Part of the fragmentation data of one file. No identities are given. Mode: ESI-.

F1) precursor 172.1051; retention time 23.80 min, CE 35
mz,intensity
156.024,100
156.982,63
158.057,3

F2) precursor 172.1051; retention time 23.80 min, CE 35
mz,intensity
156.006,100
157.029,70

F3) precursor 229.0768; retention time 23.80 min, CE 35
mz,intensity
149.061,100
79.891,15
165.031,4
149.981,2
150.077,2

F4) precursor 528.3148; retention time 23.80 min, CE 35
mz,intensity
448.282,100
449.164,27

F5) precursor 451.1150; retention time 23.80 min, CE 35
mz,intensity
371.150,100
372.154,17
218.012,9
313.070,8
414.230,6
383.190,5
389.344,4
383.355,3
219.020,3
314.886,3
138.047,2
352.202,2

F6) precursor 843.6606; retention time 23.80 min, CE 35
mz,intensity
783.637,100
784.641,29

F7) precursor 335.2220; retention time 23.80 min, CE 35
mz,intensity
227.223,100
228.227,12
255.127,3
277.171,2
266.879,2

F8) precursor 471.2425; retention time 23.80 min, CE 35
mz,intensity
351.163,100
402.849,52
352.166,19
402.924,17
413.200,15
322.886,15
427.234,14
254.994,8
334.860,8
295.027,8
187.006,6
334.822,6
425.912,6
428.236,5

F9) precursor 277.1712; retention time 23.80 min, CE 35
mz,intensity
233.177,100
205.179,59
134.050,23
234.180,13
127.125,13
206.183,7
135.058,7
121.041,6
233.141,3
241.169,3

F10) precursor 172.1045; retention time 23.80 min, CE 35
mz,intensity
156.072,100
157.080,17
131.074,5

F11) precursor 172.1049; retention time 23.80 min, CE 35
mz,intensity
156.045,100
157.013,37

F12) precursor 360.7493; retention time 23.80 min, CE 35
mz,intensity
293.207,100
281.203,43
360.749,37
307.151,9
346.113,9
292.897,7
302.172,6
317.242,4
342.902,3
317.080,2
291.911,2

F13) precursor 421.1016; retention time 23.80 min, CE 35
mz,intensity
341.137,100
342.140,18
352.953,5

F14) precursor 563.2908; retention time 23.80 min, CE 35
mz,intensity
563.289,100
494.834,51
427.133,30
477.180,27
517.172,20
437.162,12
495.844,11
427.858,11
483.298,9
299.080,8
478.185,7
495.779,7
426.923,7
495.296,6

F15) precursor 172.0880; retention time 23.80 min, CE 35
mz,intensity
155.971,100
157.022,69

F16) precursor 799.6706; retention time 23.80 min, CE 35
mz,intensity
799.668,100
728.595,4
449.314,2

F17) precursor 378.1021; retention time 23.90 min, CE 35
mz,intensity
298.134,100
299.109,16

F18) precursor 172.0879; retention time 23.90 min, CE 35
mz,intensity
155.978,100
156.974,71
158.012,4

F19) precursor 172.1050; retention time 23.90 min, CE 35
mz,intensity
156.016,100
157.073,61
131.035,2

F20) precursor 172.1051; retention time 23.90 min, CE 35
mz,intensity
155.996,100
157.065,64

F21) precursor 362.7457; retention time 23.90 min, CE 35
mz,intensity
235.153,100
255.254,44
319.219,24
265.130,19
344.894,16
362.745,12
345.200,8
275.225,5
251.150,5
267.146,4
281.163,3
293.164,3
283.122,3
165.105,3

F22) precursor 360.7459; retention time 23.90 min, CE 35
mz,intensity
342.191,100
235.153,43
293.204,31
360.745,20
343.195,13
281.200,10
343.221,9
303.127,8
317.202,7
340.185,6
307.149,6
292.895,5
286.123,4
302.168,4

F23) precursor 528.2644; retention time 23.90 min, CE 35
mz,intensity
448.237,100
449.194,21

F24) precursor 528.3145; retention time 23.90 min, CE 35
mz,intensity
448.259,100
449.161,27

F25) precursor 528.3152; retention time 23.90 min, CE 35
mz,intensity
448.250,100
449.151,26

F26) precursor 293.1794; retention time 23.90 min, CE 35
mz,intensity
96.960,100
293.179,18

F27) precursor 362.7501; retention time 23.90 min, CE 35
mz,intensity
255.258,100
344.898,40
362.749,19
294.211,8
345.899,7
316.901,5
283.126,3
282.178,3

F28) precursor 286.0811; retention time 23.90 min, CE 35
mz,intensity
112.985,100
241.146,13
242.155,12
229.053,10
271.121,8
187.076,6
267.196,4
218.874,3
218.982,3
207.066,3
223.206,2
241.952,2
226.135,2

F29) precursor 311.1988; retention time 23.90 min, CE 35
mz,intensity
311.198,100
183.030,37
184.038,10
197.047,5
242.967,5
149.111,3
198.055,3
247.230,2
170.021,2
174.973,1
293.240,1
212.072,1
297.165,1
231.125,1

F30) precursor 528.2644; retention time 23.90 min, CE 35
mz,intensity
448.253,100
449.245,8
449.226,4

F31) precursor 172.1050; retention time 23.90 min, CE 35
mz,intensity
155.991,100
156.981,74

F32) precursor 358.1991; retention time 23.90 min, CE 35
mz,intensity
340.186,100
341.190,13
301.125,10
300.111,9
284.119,7
194.100,4
323.182,4
358.198,4
310.186,3
293.182,3
309.178,2
254.118,2

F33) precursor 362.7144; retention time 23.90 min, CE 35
mz,intensity
255.232,100
344.864,46
362.714,18
294.182,7
316.869,7
345.865,6

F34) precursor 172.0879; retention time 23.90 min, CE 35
mz,intensity
156.996,100
156.016,74

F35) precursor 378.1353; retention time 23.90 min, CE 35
mz,intensity
298.170,100
299.174,16

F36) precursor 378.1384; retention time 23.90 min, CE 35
mz,intensity
298.129,100
299.075,8
299.087,8

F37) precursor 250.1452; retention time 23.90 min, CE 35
mz,intensity
235.115,100
235.130,54
220.141,30
209.063,20
220.155,15
234.107,13
209.075,11
236.118,9
205.118,9
96.958,7
234.122,7
171.037,6
236.133,5
233.976,5

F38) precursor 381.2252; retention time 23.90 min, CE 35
mz,intensity
363.212,100
235.153,18
364.216,18
253.166,13
269.162,11
265.130,6
301.190,4
319.219,4
275.225,4
145.061,4
299.174,3
236.157,2
300.187,2

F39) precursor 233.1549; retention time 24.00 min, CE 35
mz,intensity
205.108,100
206.137,3
206.204,3

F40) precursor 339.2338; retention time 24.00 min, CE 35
mz,intensity
182.956,100
183.950,7
184.012,6

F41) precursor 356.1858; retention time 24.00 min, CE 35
mz,intensity
299.038,100
299.993,16

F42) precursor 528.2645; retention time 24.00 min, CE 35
mz,intensity
448.209,100
449.251,20

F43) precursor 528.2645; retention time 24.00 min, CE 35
mz,intensity
448.246,100
449.224,20

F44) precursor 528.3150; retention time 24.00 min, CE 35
mz,intensity
448.328,100
449.226,26

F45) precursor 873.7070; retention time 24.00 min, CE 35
mz,intensity
814.687,100
813.684,91
815.692,19
670.776,4
581.309,3
283.263,2

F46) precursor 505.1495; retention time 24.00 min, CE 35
mz,intensity
437.161,100
368.889,18
438.164,17
369.174,16
411.162,12
436.788,8
295.028,8
436.877,6
436.938,5
279.232,4
281.248,4
414.759,4
370.177,3
461.086,2

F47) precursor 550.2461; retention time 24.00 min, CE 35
mz,intensity
430.296,100
453.231,71
506.255,26
532.234,26
431.298,20
491.208,19
475.213,14
454.234,14
483.203,13
493.224,11
492.211,11
425.116,11
457.203,9
488.245,9

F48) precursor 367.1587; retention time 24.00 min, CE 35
mz,intensity
286.144,100
287.148,92
288.124,70
299.919,37
200.954,30
349.202,30
298.246,28
255.160,26
299.259,24
323.222,19
251.128,18
288.161,16
287.056,14
253.144,14

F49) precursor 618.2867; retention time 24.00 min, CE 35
mz,intensity
550.292,100
551.295,25

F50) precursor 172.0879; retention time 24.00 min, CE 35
mz,intensity
156.034,100
156.978,74

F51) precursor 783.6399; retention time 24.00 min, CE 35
mz,intensity
783.637,100
712.563,3
447.299,2
279.232,1
694.555,1
714.770,1
281.248,1

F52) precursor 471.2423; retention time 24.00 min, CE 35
mz,intensity
351.163,100
413.199,23
402.849,19
352.166,18
402.924,14
427.233,14
403.173,12
373.274,10
187.006,6
254.994,6
322.886,5
334.860,5
334.822,5
414.203,4

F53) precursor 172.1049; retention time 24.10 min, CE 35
mz,intensity
155.973,100
157.012,73

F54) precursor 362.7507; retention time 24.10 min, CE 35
mz,intensity
255.259,100
344.899,31
362.750,17
319.259,15
294.211,8
334.199,6
316.902,6
345.900,6
318.203,6
250.098,3
283.127,3
335.223,3
295.205,2
294.915,2

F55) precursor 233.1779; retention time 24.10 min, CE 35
mz,intensity
205.151,100
206.204,3
206.098,3

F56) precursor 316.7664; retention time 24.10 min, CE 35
mz,intensity
248.981,100
112.993,32
273.172,22
180.987,18
188.153,6
270.889,6
237.113,5
180.915,5
298.274,5
299.117,4
187.150,3
249.135,3
96.966,3
254.208,3

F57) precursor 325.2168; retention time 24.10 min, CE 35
mz,intensity
183.011,100
184.061,7
184.020,7
197.040,3
281.023,3
197.994,3

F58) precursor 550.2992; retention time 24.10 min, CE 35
mz,intensity
430.338,100
453.275,69
506.304,27
532.286,26
431.341,23
454.279,16
475.259,13
457.247,10
488.292,8
533.289,6
507.308,5
482.839,5
491.256,5
483.249,5

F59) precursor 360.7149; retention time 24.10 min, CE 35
mz,intensity
293.179,100
360.714,30
342.869,6
292.871,5
292.986,4
307.122,3

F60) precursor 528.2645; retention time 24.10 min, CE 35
mz,intensity
448.237,100
449.204,24

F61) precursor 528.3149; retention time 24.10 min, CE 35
mz,intensity
448.302,100
449.246,25

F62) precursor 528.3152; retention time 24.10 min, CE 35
mz,intensity
448.270,100
449.182,28

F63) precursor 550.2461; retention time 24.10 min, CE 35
mz,intensity
507.189,100
493.224,84
221.842,57
430.295,41
453.231,40
374.200,25
374.067,18
506.255,18
482.771,18
414.782,17
470.142,16
482.877,16
483.203,15
532.232,15

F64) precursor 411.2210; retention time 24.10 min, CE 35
mz,intensity
332.161,100
393.150,60
367.068,57
394.153,19
367.190,17
342.901,14
386.246,13
392.271,12
393.335,10
347.163,9
331.220,9
367.168,8
368.071,8
393.226,7

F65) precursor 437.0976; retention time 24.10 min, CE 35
mz,intensity
357.133,100
358.137,17
299.053,7
368.198,6
203.994,2

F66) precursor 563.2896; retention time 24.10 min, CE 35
mz,intensity
563.288,100
427.134,38
477.179,31
494.834,30
437.161,14
299.080,12
426.849,10
495.296,9
478.184,8
388.216,7
516.886,7
517.174,7
428.135,7
495.025,7

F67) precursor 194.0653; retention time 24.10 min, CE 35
mz,intensity
149.995,100

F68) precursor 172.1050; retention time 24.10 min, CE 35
mz,intensity
156.002,100
156.989,32

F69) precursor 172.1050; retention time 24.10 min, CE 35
mz,intensity
155.986,100
156.974,69

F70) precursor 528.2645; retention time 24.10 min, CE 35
mz,intensity
448.245,100
449.233,11

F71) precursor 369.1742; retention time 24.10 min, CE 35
mz,intensity
292.155,100
302.901,18
169.992,16
235.926,14
303.896,13
327.895,12
219.989,11
327.232,10
247.206,9
312.766,8
302.846,8
168.989,7
302.808,7
296.789,7

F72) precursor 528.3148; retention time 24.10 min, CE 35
mz,intensity
448.293,100
449.194,27

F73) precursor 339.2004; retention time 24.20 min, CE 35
mz,intensity
183.017,100
184.062,8
183.957,6
198.048,6
294.125,4
295.176,4
321.116,4

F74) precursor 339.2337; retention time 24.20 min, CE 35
mz,intensity
183.011,100
197.079,11
184.113,6
184.107,6
259.091,5

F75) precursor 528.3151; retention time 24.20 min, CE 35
mz,intensity
448.273,100
449.223,23

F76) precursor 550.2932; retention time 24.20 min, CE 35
mz,intensity
430.332,100
453.270,68
506.298,24
532.279,24
431.335,20
425.152,17
454.273,14
475.254,12
457.241,9
493.266,9
488.286,8
483.243,8
491.250,6
492.253,6

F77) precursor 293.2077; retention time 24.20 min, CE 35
mz,intensity
96.969,100
293.207,20

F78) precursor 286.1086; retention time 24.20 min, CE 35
mz,intensity
112.996,100
241.169,27
207.086,8
218.895,7
267.222,4
229.075,3
226.156,3
223.228,3
159.117,2
271.147,2

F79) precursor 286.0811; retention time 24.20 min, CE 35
mz,intensity
112.985,100
241.145,22
218.874,5
226.134,3
267.196,3

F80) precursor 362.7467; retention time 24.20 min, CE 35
mz,intensity
255.255,100
344.895,32
235.154,22
362.746,19
319.256,14
319.220,7
294.208,7
345.201,6
251.150,5
316.898,5
265.131,4
345.896,4
281.164,3
267.147,3

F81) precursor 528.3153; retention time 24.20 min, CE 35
mz,intensity
448.350,100
449.354,24

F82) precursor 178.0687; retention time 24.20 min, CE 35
mz,intensity
134.042,100

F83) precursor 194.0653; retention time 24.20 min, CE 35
mz,intensity
149.942,100
151.036,2

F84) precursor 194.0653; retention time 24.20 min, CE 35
mz,intensity
150.020,100
137.066,4
150.996,3

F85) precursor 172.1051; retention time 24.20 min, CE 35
mz,intensity
155.956,100
156.969,37

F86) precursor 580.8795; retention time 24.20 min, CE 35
mz,intensity
223.001,100
419.256,76
283.264,71
297.038,68
536.888,54
513.119,40
241.012,36
444.820,34
444.890,34
525.283,28
404.247,28
259.022,20
512.805,19
376.833,17

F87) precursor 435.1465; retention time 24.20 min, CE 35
mz,intensity
367.095,100
368.051,10
368.114,2
368.076,2

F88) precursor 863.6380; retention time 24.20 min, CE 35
mz,intensity
581.356,100
419.289,60
283.284,50
582.359,23
579.340,21
281.268,18
599.368,17
420.293,11
417.273,9
297.059,9
284.288,7
580.344,6
437.301,4
241.028,4

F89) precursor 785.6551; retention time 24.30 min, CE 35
mz,intensity
785.653,100
714.580,3
449.314,1

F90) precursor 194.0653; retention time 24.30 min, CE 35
mz,intensity
149.977,100

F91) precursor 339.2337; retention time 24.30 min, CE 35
mz,intensity
183.010,100
183.954,8
183.933,6
